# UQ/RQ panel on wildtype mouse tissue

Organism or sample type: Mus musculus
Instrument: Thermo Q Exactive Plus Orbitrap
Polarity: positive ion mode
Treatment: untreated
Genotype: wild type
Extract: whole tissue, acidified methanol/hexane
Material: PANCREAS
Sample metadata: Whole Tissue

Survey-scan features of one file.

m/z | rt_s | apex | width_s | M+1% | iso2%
817.671 | 607 | 5.8e4 | 9 | - | -
814.531 | 608 | 6.3e4 | 2 | - | -
770.577 | 608 | 1.9e5 | 13 | - | -
814.700 | 609 | 8.0e4 | 2 | - | -
890.642 | 609 | 5.9e4 | 13 | - | -
814.683 | 610 | 8.5e4 | 15 | - | -
886.555 | 611 | 6.3e4 | 70 | - | -
771.583 | 611 | 9.2e4 | 9 | - | -
796.586 | 611 | 6.9e4 | 41 | - | -
814.530 | 611 | 6.8e4 | 9 | - | -
600.508 | 612 | 1.2e5 | 51 | - | -
740.523 | 614 | 4.1e6 | 37 | 46 | -
770.552 | 617 | 1.5e5 | 22 | - | -
835.616 | 618 | 6.8e4 | 57 | - | -
814.552 | 619 | 5.0e4 | 1 | - | -
788.503 | 619 | 6.6e4 | 1 | - | -
690.507 | 620 | 9.2e4 | 37 | - | -
771.584 | 620 | 7.1e4 | 1 | - | -
814.528 | 621 | 6.1e4 | 2 | - | -
817.675 | 621 | 4.7e4 | 8 | - | -
814.553 | 621 | 5.2e4 | 2 | 49 | -
788.501 | 623 | 7.1e4 | 4 | - | -
762.598 | 623 | 2.0e5 | 32 | - | -
704.578 | 624 | 9.4e4 | 60 | - | -
814.529 | 624 | 5.8e4 | 5 | - | -
814.553 | 625 | 4.9e4 | 1 | 46 | -
816.650 | 626 | 7.8e4 | 2 | - | -
763.505 | 626 | 6.2e4 | 2 | - | -
788.502 | 628 | 8.2e4 | 8 | - | -
814.553 | 628 | 4.8e4 | 2 | - | -
607.501 | 628 | 5.1e4 | 41 | - | -
763.502 | 629 | 5.9e4 | 17 | - | -
813.700 | 630 | 1.5e5 | 1 | - | -
814.529 | 630 | 5.6e4 | 2 | - | -
748.527 | 630 | 2.7e6 | 46 | 49 | -
812.544 | 632 | 1.4e5 | 1 | - | -
813.700 | 632 | 1.5e5 | 2 | - | -
812.545 | 634 | 1.5e5 | 2 | - | -
789.510 | 634 | 6.5e4 | 35 | - | -
763.606 | 634 | 6.3e4 | 38 | - | -
813.699 | 634 | 1.6e5 | 1 | - | -
817.673 | 634 | 4.9e4 | 4 | - | -
771.560 | 635 | 6.0e4 | 6 | - | -
814.554 | 636 | 5.9e4 | 5 | - | -
746.574 | 636 | 3.0e5 | 47 | - | -
814.530 | 637 | 5.6e4 | 3 | - | -
813.676 | 637 | 1.6e5 | 2 | - | -
813.700 | 638 | 1.6e5 | 2 | - | -
772.595 | 638 | 9.6e4 | 62 | - | -
814.554 | 638 | 5.1e4 | 2 | - | -
762.611 | 638 | 2.1e5 | 33 | - | -
747.578 | 638 | 1.4e5 | 41 | - | -
788.503 | 639 | 6.6e4 | 2 | - | -
814.530 | 640 | 5.6e4 | 2 | - | -
813.700 | 641 | 1.7e5 | 2 | - | -
770.575 | 641 | 1.3e5 | 3 | - | -
763.624 | 641 | 6.2e4 | 2 | - | -
775.545 | 642 | 3.4e5 | 47 | - | -
814.529 | 643 | 5.6e4 | 6 | - | -
788.503 | 645 | 6.7e4 | 2 | - | -
771.578 | 645 | 5.7e4 | 4 | - | -
739.508 | 646 | 6.3e4 | 28 | - | -
796.582 | 646 | 5.0e4 | 1 | 58 | -
771.561 | 646 | 5.1e4 | 2 | - | -
813.674 | 647 | 1.5e5 | 10 | - | -
746.564 | 649 | 2.7e5 | 42 | - | -
789.639 | 649 | 1.9e5 | 26 | - | -
771.561 | 649 | 4.9e4 | 1 | - | -
814.530 | 650 | 5.5e4 | 24 | - | -
817.671 | 652 | 4.9e4 | 17 | - | -
813.700 | 652 | 1.5e5 | 1 | - | -
813.674 | 654 | 1.4e5 | 4 | - | -
780.424 | 657 | 8.9e4 | 2 | - | -
780.559 | 658 | 8.4e4 | 2 | - | -
822.452 | 658 | 6.2e4 | 7 | - | -
780.447 | 658 | 9.5e4 | 2 | - | -
943.484 | 659 | 5.9e4 | 7 | - | -
823.452 | 659 | 4.7e4 | 8 | - | -
886.539 | 659 | 5.0e4 | 2 | - | -
813.675 | 659 | 1.3e5 | 4 | - | -
781.431 | 660 | 7.1e4 | 9 | - | -
782.456 | 660 | 6.8e4 | 3 | - | -
944.484 | 660 | 4.8e4 | 8 | - | -
813.702 | 660 | 1.3e5 | 2 | - | -
889.564 | 663 | 4.8e4 | 1 | - | -
762.486 | 668 | 5.3e4 | 8 | 51 | -
772.574 | 669 | 7.7e4 | 4 | - | -
789.614 | 669 | 1.4e5 | 2 | - | -
789.639 | 673 | 1.8e5 | 6 | - | -
814.530 | 675 | 5.1e4 | 3 | - | -
772.557 | 676 | 7.7e4 | 2 | - | -
814.530 | 678 | 5.7e4 | 3 | - | -
772.559 | 678 | 7.6e4 | 1 | - | -
772.537 | 683 | 8.1e4 | 4 | 50 | -
813.701 | 683 | 1.4e5 | 1 | - | -
814.530 | 684 | 5.4e4 | 5 | - | -
813.674 | 687 | 1.4e5 | 23 | - | -
772.536 | 687 | 8.3e4 | 2 | - | -
